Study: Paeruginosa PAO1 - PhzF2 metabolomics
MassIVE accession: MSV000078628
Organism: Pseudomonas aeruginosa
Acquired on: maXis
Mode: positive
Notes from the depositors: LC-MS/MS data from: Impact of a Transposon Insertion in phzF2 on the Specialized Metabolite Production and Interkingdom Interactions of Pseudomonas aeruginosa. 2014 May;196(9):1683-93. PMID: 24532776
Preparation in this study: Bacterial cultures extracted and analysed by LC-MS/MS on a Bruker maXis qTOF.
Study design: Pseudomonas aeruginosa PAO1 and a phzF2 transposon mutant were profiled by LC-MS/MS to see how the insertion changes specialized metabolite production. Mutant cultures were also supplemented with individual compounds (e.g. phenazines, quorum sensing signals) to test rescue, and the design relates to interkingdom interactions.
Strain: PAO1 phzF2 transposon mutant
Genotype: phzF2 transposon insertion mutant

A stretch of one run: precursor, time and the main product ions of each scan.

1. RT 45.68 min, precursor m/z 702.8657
# m/z (Th)  Abundance [%]
158.9649  24
226.9532  100
227.9580  9
294.9399  18
362.9288  19
430.9146  13

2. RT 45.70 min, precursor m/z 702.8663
# m/z (Th)  Abundance [%]
158.9660  17
226.9533  100
227.9576  5
294.9405  21
362.9281  23
430.9171  8

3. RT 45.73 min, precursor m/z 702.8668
# m/z (Th)  Abundance [%]
158.9651  25
226.9535  100
227.9570  5
294.9422  14
362.9294  19
430.9150  9

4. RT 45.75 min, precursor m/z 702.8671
# m/z (Th)  Abundance [%]
158.9675  11
226.9536  100
227.9497  5
294.9428  26
362.9301  26
430.9142  8

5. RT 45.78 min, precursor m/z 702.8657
# m/z (Th)  Abundance [%]
158.9649  24
226.9536  100
227.9573  5
294.9435  17
362.9306  21
430.9181  4

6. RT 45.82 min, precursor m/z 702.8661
# m/z (Th)  Abundance [%]
158.9664  17
226.9537  100
227.9546  7
294.9416  15
362.9305  19
363.9331  4
430.9197  6

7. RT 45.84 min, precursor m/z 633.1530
# m/z (Th)  Abundance [%]
158.9650  28
226.9527  91
227.9582  6
268.3019  4
294.9389  14
362.9266  7
633.1539  100

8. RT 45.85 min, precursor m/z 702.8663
# m/z (Th)  Abundance [%]
158.9653  17
226.9526  100
227.9548  8
294.9424  26
362.9293  16
430.9161  6
498.9083  6

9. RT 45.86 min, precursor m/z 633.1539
# m/z (Th)  Abundance [%]
158.9653  20
226.9534  60
268.3013  2
294.9409  8
358.0731  3
362.9297  3
631.4400  3
633.1528  100

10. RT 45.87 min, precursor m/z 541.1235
# m/z (Th)  Abundance [%]
132.9862  3
135.0047  10
149.0452  3
158.9638  6
196.1094  3
200.9575  3
202.9937  4
207.0365  4
270.9803  3
282.0462  3
299.0577  7
300.0628  5
301.0577  4
302.0629  2
326.9631  4
415.0545  3
417.0308  3
471.3397  3
541.1238  100

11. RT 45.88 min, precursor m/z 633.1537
# m/z (Th)  Abundance [%]
158.9653  14
226.9531  45
227.9563  3
294.9397  6
357.0690  3
362.9258  3
633.1533  100

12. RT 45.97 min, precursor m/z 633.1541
# m/z (Th)  Abundance [%]
158.9649  4
223.0637  1
226.0587  1
226.9528  15
294.9404  2
355.0726  1
356.0769  1
357.0687  1
358.0676  1
362.9311  1
633.1541  100

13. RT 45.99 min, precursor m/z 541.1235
# m/z (Th)  Abundance [%]
129.9882  6
135.0038  16
147.0630  3
148.0678  3
158.9692  2
167.0569  5
169.0585  3
226.9697  4
227.9564  3
239.0989  2
270.9764  3
284.0601  3
301.0590  2
360.0247  4
361.0252  3
405.3240  3
477.2414  2
527.1375  3
538.3401  3
541.1227  100

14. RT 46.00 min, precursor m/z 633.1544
# m/z (Th)  Abundance [%]
158.9648  4
224.0639  1
226.9527  20
227.9581  1
294.9416  2
299.0631  1
355.0667  1
357.0699  1
358.0707  1
633.1528  100

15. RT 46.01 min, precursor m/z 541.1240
# m/z (Th)  Abundance [%]
135.0050  5
141.1106  3
149.0469  3
150.0463  3
158.9657  3
163.0730  3
167.0522  3
170.0605  3
177.0887  3
197.9851  3
200.9550  3
226.9551  3
239.0919  3
251.8544  3
265.9693  3
301.0567  5
302.0622  3
343.0113  3
424.2877  3
517.2186  3
539.2568  3
541.1238  100

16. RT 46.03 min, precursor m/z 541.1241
# m/z (Th)  Abundance [%]
129.9878  5
135.0029  4
149.0473  2
150.0415  3
167.0587  3
240.1046  3
263.2362  2
266.9657  2
270.9807  3
281.0478  2
283.0389  2
284.0529  2
300.0675  3
302.0615  3
346.9815  2
361.0203  3
362.0422  2
417.0416  2
471.3829  2
475.3196  3
541.1232  100

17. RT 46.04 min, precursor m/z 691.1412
# m/z (Th)  Abundance [%]
90.9802  5
198.9936  4
223.0721  5
225.0611  5
226.9562  7
255.1152  4
283.9931  4
298.0866  5
300.0714  4
301.0616  7
355.0732  3
357.0696  7
358.0316  3
423.2849  3
616.4284  4
624.3625  3
641.4603  3
672.0272  4
680.8394  3
688.4824  3
688.5585  3
691.1398  100

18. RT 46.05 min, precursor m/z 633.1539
# m/z (Th)  Abundance [%]
158.9653  6
226.9532  29
227.9556  1
294.9389  5
357.0713  1
362.9315  2
633.1548  100

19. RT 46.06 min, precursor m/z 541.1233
# m/z (Th)  Abundance [%]
116.0822  2
123.0874  3
135.0069  5
151.0662  2
156.9835  2
158.9629  5
167.0573  2
169.0559  2
200.9577  4
203.0702  2
211.0324  2
241.0915  2
282.0696  3
284.0534  3
301.0630  5
302.0718  4
357.0653  2
409.1842  2
418.0606  2
499.8971  2
539.2628  3
541.1220  100

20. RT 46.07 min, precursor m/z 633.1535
# m/z (Th)  Abundance [%]
158.9641  11
226.9528  42
227.9580  2
294.9414  7
362.9255  3
633.1524  100

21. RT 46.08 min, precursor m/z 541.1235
# m/z (Th)  Abundance [%]
135.0038  7
147.0666  2
149.0420  2
149.0650  2
151.0445  2
225.0505  2
226.9540  2
242.1020  2
272.2678  2
299.0671  2
300.0602  2
301.0604  6
302.0587  6
303.0630  2
361.0131  2
392.0753  2
437.2456  3
473.3143  2
510.3540  2
533.9567  2
538.3721  2
541.1234  100

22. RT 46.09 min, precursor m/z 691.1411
# m/z (Th)  Abundance [%]
95.0861  4
99.0826  4
135.0059  4
156.1897  5
163.0729  4
213.0185  4
225.0637  4
226.9522  10
285.0126  5
294.9603  5
297.0848  4
301.0709  5
355.0730  9
356.0702  6
357.0770  6
358.0738  8
371.1154  6
448.2954  4
489.3984  4
490.4018  4
689.5762  6
691.1397  100

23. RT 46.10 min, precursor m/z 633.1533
# m/z (Th)  Abundance [%]
158.9646  20
226.9524  88
294.9376  7
362.9305  10
633.1522  100

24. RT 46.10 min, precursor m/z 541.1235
# m/z (Th)  Abundance [%]
129.9916  3
135.0013  3
138.1335  2
147.0675  2
169.0523  2
200.9558  2
221.0785  3
223.0649  2
225.0603  3
281.0472  2
282.0563  2
298.7592  2
298.9174  3
299.0602  5
300.0667  2
301.0605  3
302.0625  2
337.1364  2
362.9311  3
387.7166  2
440.2479  2
541.1237  100

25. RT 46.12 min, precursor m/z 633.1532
# m/z (Th)  Abundance [%]
158.9641  22
226.9526  100
294.9373  10
362.9271  4
633.1501  57

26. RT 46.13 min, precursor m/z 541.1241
# m/z (Th)  Abundance [%]
129.9888  3
135.0003  4
141.1101  2
150.0506  2
158.9598  2
200.9498  2
202.9912  2
209.0375  2
226.9496  3
270.9763  2
275.1618  2
281.0466  2
301.0533  4
327.9621  2
327.9873  2
343.0210  2
346.9830  4
458.3528  2
525.0967  2
539.0719  2
539.3998  2
541.1219  100

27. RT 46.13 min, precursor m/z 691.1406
# m/z (Th)  Abundance [%]
135.0050  6
216.9188  3
223.0633  9
224.0685  7
225.0736  4
226.9542  14
242.9404  3
297.0873  4
313.1779  5
352.8943  5
353.2497  3
355.0626  4
356.0674  8
357.0705  12
358.0778  3
371.1017  3
375.0957  3
430.9224  3
461.3546  3
502.8961  4
689.5815  11
691.1389  100

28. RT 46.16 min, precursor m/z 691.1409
# m/z (Th)  Abundance [%]
129.0563  3
158.9613  4
217.0968  3
226.9491  13
239.1029  3
270.9741  3
285.0211  3
294.9418  4
300.0691  3
302.0598  3
355.0673  4
356.0772  5
357.0635  5
358.0635  4
358.1425  3
371.1041  3
373.1045  5
413.2666  3
430.9258  3
461.3540  3
689.5516  4
691.1371  100

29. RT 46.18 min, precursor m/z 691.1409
# m/z (Th)  Abundance [%]
167.1752  3
189.0908  4
216.9212  5
224.0622  3
225.0612  3
226.9536  13
227.9667  3
229.0277  3
265.9576  3
270.9796  4
276.1777  3
281.0499  3
282.9498  3
297.0840  4
299.0513  4
315.1857  3
355.0625  8
356.0745  4
358.0723  5
430.9291  3
689.5144  5
691.1353  100

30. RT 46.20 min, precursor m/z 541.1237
# m/z (Th)  Abundance [%]
129.9905  2
132.9842  2
135.0026  6
141.0811  2
149.0416  3
151.0394  2
167.0558  3
200.9508  3
223.0659  1
225.0427  2
226.9495  2
246.0671  2
281.0563  3
300.0606  1
301.0560  3
359.1657  2
396.9259  2
402.3079  2
419.0334  2
425.2636  2
538.3679  2
541.1191  100

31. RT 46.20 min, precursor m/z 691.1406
# m/z (Th)  Abundance [%]
145.9667  4
158.9610  7
224.0684  8
226.9497  6
242.9280  4
267.1194  4
299.0678  4
301.0637  9
309.2827  5
352.9189  4
355.0709  13
356.0703  3
357.0736  9
359.0651  3
371.0958  5
373.1287  4
409.2532  4
518.4506  4
541.1165  4
689.1915  4
689.5687  5
691.1359  100

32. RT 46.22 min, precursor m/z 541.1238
# m/z (Th)  Abundance [%]
129.9867  5
135.0009  6
149.0607  2
151.0371  2
158.9662  4
197.9721  2
200.9516  2
217.1840  3
226.9541  4
241.1079  3
270.9784  4
281.0509  3
282.8157  3
283.0472  3
299.0656  4
300.0597  3
301.0642  8
302.0481  2
344.9739  2
469.3390  2
539.2031  2
541.1184  100

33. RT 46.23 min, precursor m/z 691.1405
# m/z (Th)  Abundance [%]
223.0620  4
225.0457  5
226.9512  12
234.9359  5
285.0068  5
287.0009  6
299.0442  5
300.0663  3
301.0540  5
353.2422  8
355.0652  6
356.9532  5
357.0628  12
374.0740  3
429.1019  3
553.3912  3
688.2781  5
689.2405  5
689.4833  4
689.5162  7
689.5656  6
691.1347  100

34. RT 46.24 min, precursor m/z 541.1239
# m/z (Th)  Abundance [%]
129.9881  2
133.9856  3
135.0036  6
136.0117  3
147.0664  3
149.0438  3
150.0400  2
158.9664  2
167.0592  3
198.9720  5
201.1235  2
203.0739  3
225.0425  3
226.9536  2
283.0587  3
299.0636  2
301.0571  5
346.9745  4
399.2622  3
417.0279  2
462.3391  2
541.1178  100

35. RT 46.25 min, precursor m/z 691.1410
# m/z (Th)  Abundance [%]
186.1273  6
216.9236  4
224.0592  4
225.0485  6
226.0565  6
226.9570  10
270.9742  7
285.0428  4
294.9475  8
313.1813  4
314.1693  4
353.2448  5
353.3033  4
355.0745  8
356.0715  4
357.0645  7
358.0796  6
422.2260  4
423.2113  5
676.5542  4
689.5528  6
691.1332  100

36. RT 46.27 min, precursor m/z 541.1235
# m/z (Th)  Abundance [%]
129.9891  2
135.0006  5
147.0663  2
149.0405  2
150.0472  2
158.9587  5
167.0499  2
176.9387  2
226.9479  3
242.9171  3
265.9665  2
281.0627  2
299.0637  5
301.0594  5
315.6968  2
344.0137  2
345.9888  2
348.9697  2
361.0197  3
536.3755  2
539.2684  3
541.1161  100

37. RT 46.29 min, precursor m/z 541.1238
# m/z (Th)  Abundance [%]
129.9863  6
135.0009  12
147.0661  3
149.0427  2
151.0449  3
153.0554  3
158.9623  4
202.9885  3
242.9230  3
270.9767  7
281.0559  2
299.0625  4
299.1930  3
300.0602  4
301.0586  3
363.0224  3
405.2313  3
416.0498  3
420.0502  3
531.0281  2
541.1158  100

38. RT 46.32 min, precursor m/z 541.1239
# m/z (Th)  Abundance [%]
129.9900  3
135.0018  7
158.9632  3
167.0468  3
200.9520  3
215.1293  3
221.1436  3
226.9492  3
270.9792  4
281.0634  3
282.0510  2
283.0570  5
286.0287  2
300.0558  6
301.0618  2
314.7695  2
326.9680  2
344.9819  2
345.9816  2
436.0504  2
469.3184  3
541.1206  100

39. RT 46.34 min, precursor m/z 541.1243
# m/z (Th)  Abundance [%]
118.1368  3
132.9918  2
135.0030  7
148.0697  2
149.0514  2
158.9662  2
167.0565  2
240.0977  2
242.9299  2
299.0637  4
301.0573  4
309.2565  3
339.1471  3
346.0182  2
359.0170  2
400.3582  2
410.2215  2
461.3593  2
475.3226  3
511.1483  2
527.6702  2
541.1209  100

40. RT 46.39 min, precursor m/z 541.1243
# m/z (Th)  Abundance [%]
107.9675  3
135.0012  10
151.0405  3
158.9654  11
167.0516  3
168.0529  3
196.1246  3
200.9472  3
211.1174  3
226.9505  3
273.1327  3
281.0387  3
295.1836  3
302.0625  3
347.9664  3
362.0271  3
415.0258  3
501.3035  4
537.6072  3
541.1194  100

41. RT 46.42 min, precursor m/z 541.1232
# m/z (Th)  Abundance [%]
90.9735  3
129.9876  3
135.0009  15
148.0742  4
149.0553  5
158.9662  4
165.0706  4
194.1852  3
200.9482  6
202.9859  3
221.0808  3
225.0587  4
226.9506  4
227.9510  4
240.2315  3
243.0907  3
267.2424  4
270.9755  5
300.0573  3
301.0642  11
303.0648  4
541.1195  100

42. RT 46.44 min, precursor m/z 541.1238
# m/z (Th)  Abundance [%]
129.9848  4
135.0009  12
149.0428  2
151.0345  3
176.0272  3
199.9742  3
202.9885  4
207.0398  3
226.0416  2
226.9506  5
270.9807  2
299.0482  2
300.0632  2
301.0569  2
302.0527  4
347.9671  3
416.0320  2
418.0139  2
451.1874  3
503.3293  3
539.2524  2
541.1159  100

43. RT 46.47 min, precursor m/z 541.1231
# m/z (Th)  Abundance [%]
135.0030  16
151.0425  3
167.0507  2
174.9315  3
197.9772  7
200.9497  2
226.0664  4
226.9462  7
270.9773  4
281.0421  2
283.0486  2
299.0625  4
301.0563  2
302.0585  2
510.9102  2
539.2645  4
541.1165  100

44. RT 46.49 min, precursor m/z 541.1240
# m/z (Th)  Abundance [%]
129.9900  4
132.9832  4
135.0032  19
151.0422  3
158.9636  3
169.0773  4
179.1407  3
226.0457  3
226.9508  4
227.0661  4
242.9258  4
265.9681  5
270.9756  6
282.0732  3
294.9436  4
316.0324  4
343.0627  5
344.9842  3
346.9728  4
347.0110  4
419.0387  3
541.1176  100

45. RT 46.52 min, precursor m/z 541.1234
# m/z (Th)  Abundance [%]
106.9457  3
129.9870  3
130.0038  4
135.0023  10
150.0594  4
151.0230  3
158.9648  3
162.9976  3
195.1756  4
197.9747  3
197.9998  4
221.0807  3
226.9475  2
242.9295  3
268.9599  3
282.0453  3
284.0528  4
299.0612  3
301.0530  4
317.6571  3
539.2667  2
541.1161  100

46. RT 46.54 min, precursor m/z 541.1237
# m/z (Th)  Abundance [%]
128.9518  3
131.9906  3
135.0015  12
149.0406  3
151.0402  6
158.9603  5
168.0577  3
169.0516  3
197.9691  4
200.9542  3
226.9481  3
267.0897  3
270.9830  10
282.0500  3
284.0438  3
301.0619  5
344.9734  5
351.2095  4
393.2022  4
417.0324  6
526.1145  4
541.1173  100

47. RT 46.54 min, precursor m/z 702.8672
# m/z (Th)  Abundance [%]
158.9634  22
226.9503  100
227.9531  4
228.9518  5
294.9382  18
362.9233  26
430.9106  13

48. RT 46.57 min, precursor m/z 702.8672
# m/z (Th)  Abundance [%]
158.9635  20
226.9505  100
227.9528  8
228.9556  4
294.9375  24
362.9257  22
430.9079  5

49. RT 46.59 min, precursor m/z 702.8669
# m/z (Th)  Abundance [%]
158.9639  17
226.9506  100
227.9561  8
228.9543  10
294.9387  21
362.9253  21
430.9096  8

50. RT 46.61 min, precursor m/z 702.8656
# m/z (Th)  Abundance [%]
158.9638  17
226.9508  100
227.9543  14
294.9369  21
362.9248  22
363.9264  5
430.9093  5

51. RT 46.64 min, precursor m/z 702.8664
# m/z (Th)  Abundance [%]
158.9641  18
226.9511  100
294.9358  11
362.9240  17
430.9120  6

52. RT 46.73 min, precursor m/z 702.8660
# m/z (Th)  Abundance [%]
158.9631  20
226.9514  100
227.9547  7
294.9392  12
295.9478  4
362.9262  14
430.9138  6

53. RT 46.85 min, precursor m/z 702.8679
# m/z (Th)  Abundance [%]
158.9643  20
226.9517  100
227.9577  5
228.9554  5
294.9383  17
362.9262  12
430.9125  6

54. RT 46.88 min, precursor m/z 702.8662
# m/z (Th)  Abundance [%]
158.9645  23
226.9527  100
294.9387  20
362.9250  23
430.9142  6
498.9133  5

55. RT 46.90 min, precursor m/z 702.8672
# m/z (Th)  Abundance [%]
158.9646  28
226.9516  100
227.9544  6
294.9379  26
362.9254  29
430.9154  8

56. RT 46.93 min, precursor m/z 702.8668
# m/z (Th)  Abundance [%]
158.9643  23
226.9503  100
227.9595  5
294.9383  21
362.9269  22
430.9102  10

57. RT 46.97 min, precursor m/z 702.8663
# m/z (Th)  Abundance [%]
90.9735  4
158.9641  19
226.9498  100
294.9385  16
357.8956  5
362.9252  21
430.9126  9

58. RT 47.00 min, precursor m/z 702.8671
# m/z (Th)  Abundance [%]
158.9633  24
226.9498  100
228.9507  6
294.9384  18
362.9256  28
430.9164  5

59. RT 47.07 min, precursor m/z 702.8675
# m/z (Th)  Abundance [%]
158.9642  15
226.9504  100
227.9552  7
294.9369  27
362.9253  18
498.9023  4

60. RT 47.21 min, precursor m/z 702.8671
# m/z (Th)  Abundance [%]
158.9650  13
226.9527  100
227.9533  10
294.9408  15
295.9447  5
362.9258  12
430.9141  6

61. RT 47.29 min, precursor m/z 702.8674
# m/z (Th)  Abundance [%]
158.9634  11
226.9518  100
227.9585  4
228.9551  4
294.9403  20
362.9268  14
363.9271  4
430.9161  6

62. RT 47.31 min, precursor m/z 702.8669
# m/z (Th)  Abundance [%]
158.9647  11
226.9520  100
227.9556  5
294.9410  16
362.9263  22
430.9183  6

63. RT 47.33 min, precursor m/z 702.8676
# m/z (Th)  Abundance [%]
158.9655  14
226.9527  100
227.9557  5
294.9409  18
362.9293  20
363.9331  4
430.9179  8
